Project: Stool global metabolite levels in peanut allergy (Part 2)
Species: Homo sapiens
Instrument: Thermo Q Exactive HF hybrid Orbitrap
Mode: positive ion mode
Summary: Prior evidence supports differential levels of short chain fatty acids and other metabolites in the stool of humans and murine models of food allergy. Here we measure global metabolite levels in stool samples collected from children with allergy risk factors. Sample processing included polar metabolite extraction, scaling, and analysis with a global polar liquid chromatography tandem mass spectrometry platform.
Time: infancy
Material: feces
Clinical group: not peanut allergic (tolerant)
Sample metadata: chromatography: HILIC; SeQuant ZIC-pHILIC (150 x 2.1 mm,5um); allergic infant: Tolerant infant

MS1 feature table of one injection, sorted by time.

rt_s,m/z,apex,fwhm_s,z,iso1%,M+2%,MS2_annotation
468,152.057,1.8e6,13,-,-,-,
468,148.043,1.5e6,8,-,-,-,
468,146.082,1.3e6,11,-,-,-,
468,268.103,1.0e6,18,1,12,-,2'-Deoxyguanosine; C10H13N5O4 [M+H]+
468,226.108,9.2e5,8,1,13,-,
468,219.134,9.1e5,11,1,12,-,
470,141.066,5.4e7,11,1,5,-,
470,130.050,4.6e6,10,-,-,-,
470,192.087,3.7e6,8,1,3,-,C7H14NO5+
470,123.056,2.4e6,8,-,-,-,
470,162.076,2.2e6,22,-,-,-,
470,196.061,1.9e6,10,1,6,-,
470,208.118,1.2e6,16,1,9,-,
470,328.159,1.2e6,11,1,15,-,
470,268.105,1.0e6,16,1,12,-,2'-Deoxyguanosine; C10H13N5O4 [M+H]+
470,213.088,9.9e5,13,-,-,-,
472,208.118,1.7e6,16,1,7,-,
472,328.161,1.2e6,11,1,14,4,
472,208.061,1.1e6,8,-,-,-,
472,174.113,8.7e5,35,-,-,-,
474,154.050,5.8e6,19,1,4,-,
475,204.087,1.5e8,14,1,8,-,
475,225.098,2.1e7,19,1,3,-,
475,226.069,7.8e6,12,1,3,-,
475,186.076,6.1e6,13,1,4,-,
477,130.087,5.2e7,19,1,3,-,
477,335.181,1.7e7,10,1,4,1,
477,205.118,2.2e6,14,1,11,-,
477,217.119,9.3e5,29,-,-,-,
477,336.183,9.0e5,13,1,16,-,
478,191.103,3.5e6,11,1,5,-,
480,86.097,3.8e7,20,1,4,-,
480,175.108,3.0e6,13,-,-,-,
480,132.129,1.7e6,15,3,16,-,
480,132.074,1.0e6,10,-,-,-,
482,189.087,1.3e7,13,1,3,-,Aceglutamide; C7H12N2O4 [M+H]+
482,159.077,9.2e6,13,1,3,-,
483,139.119,1.9e7,16,-,-,-,
483,92.111,1.4e6,15,-,-,-,
483,132.075,1.2e6,13,-,-,-,
485,118.087,1.2e7,16,1,2,-,
485,368.206,6.6e6,10,1,9,-,
485,420.232,8.8e5,15,1,19,-,
486,254.139,4.9e7,15,1,5,-,
490,311.123,9.0e5,14,1,15,-,
491,289.139,1.8e7,13,1,4,-,C12H21N2O6+
491,311.120,1.0e6,14,1,13,-,
491,150.025,9.8e5,11,-,-,-,
491,139.080,8.9e5,8,-,-,-,
493,220.119,1.3e6,32,1,9,-,C9H18NO5+
495,150.058,2.5e8,18,1,5,5,Methionine; C5H11NO2S [M+H]+
495,139.050,2.0e8,15,1,7,-,
495,88.076,4.3e7,16,1,3,-,
495,133.032,1.8e7,16,1,2,2,
495,104.053,4.7e6,13,-,-,-,C4H10NS+
495,121.040,1.0e6,11,-,-,-,
496,161.092,3.6e7,16,1,4,-,
496,156.072,2.0e7,14,-,-,-,
496,160.097,6.5e6,14,-,-,-,
496,114.055,1.4e6,16,-,-,-,
497,205.097,1.9e7,19,-,-,-,C11H13N2O2+
497,188.071,2.3e6,19,1,9,-,
497,100.076,2.1e6,13,-,-,-,
497,151.058,1.3e6,12,-,-,-,
497,150.092,1.1e6,7,2,16,-,
503,184.061,5.1e6,12,1,4,-,
503,150.089,1.3e6,11,-,-,-,
503,196.072,9.2e5,12,-,-,-,
507,230.114,3.0e7,23,1,4,-,C9H16N3O4+
507,216.098,9.7e6,13,1,3,-,
507,176.092,4.6e6,13,1,2,-,
507,129.103,1.8e6,16,-,-,-,
507,205.083,1.1e6,12,-,-,-,
507,160.061,1.0e6,11,-,-,-,
508,138.055,2.9e7,16,1,5,-,
508,235.181,6.0e6,53,-,-,-,
508,339.166,1.1e6,14,1,12,-,
510,216.123,1.2e7,14,1,3,1,
511,204.087,6.4e6,21,-,-,-,
511,244.081,1.1e6,10,1,8,-,
513,154.050,9.4e6,13,1,3,-,
513,222.097,6.8e6,16,1,3,-,C8H16NO6+
513,191.103,4.5e6,21,1,3,-,
513,218.103,4.4e6,14,1,4,-,C9H16NO5+
513,180.077,1.4e6,13,-,-,-,
516,217.119,2.2e6,17,1,4,-,
517,187.108,5.6e6,23,-,-,-,
517,228.087,9.5e5,11,1,6,-,
520,335.110,3.4e6,11,1,5,-,
521,132.102,1.0e8,17,1,7,-,
521,212.095,1.2e7,40,-,-,-,
521,114.092,2.2e6,16,-,-,-,
521,190.108,1.2e6,19,-,-,-,
521,339.167,1.1e6,13,-,-,-,
521,200.103,1.1e6,16,-,-,-,C8H14N3O3+
523,174.113,2.5e6,19,1,4,-,
523,162.113,2.1e6,16,1,4,-,
524,256.129,6.7e6,10,1,4,7,C11H18N3O4+
524,175.072,6.3e6,15,1,3,-,
524,204.135,4.8e6,16,1,3,5,
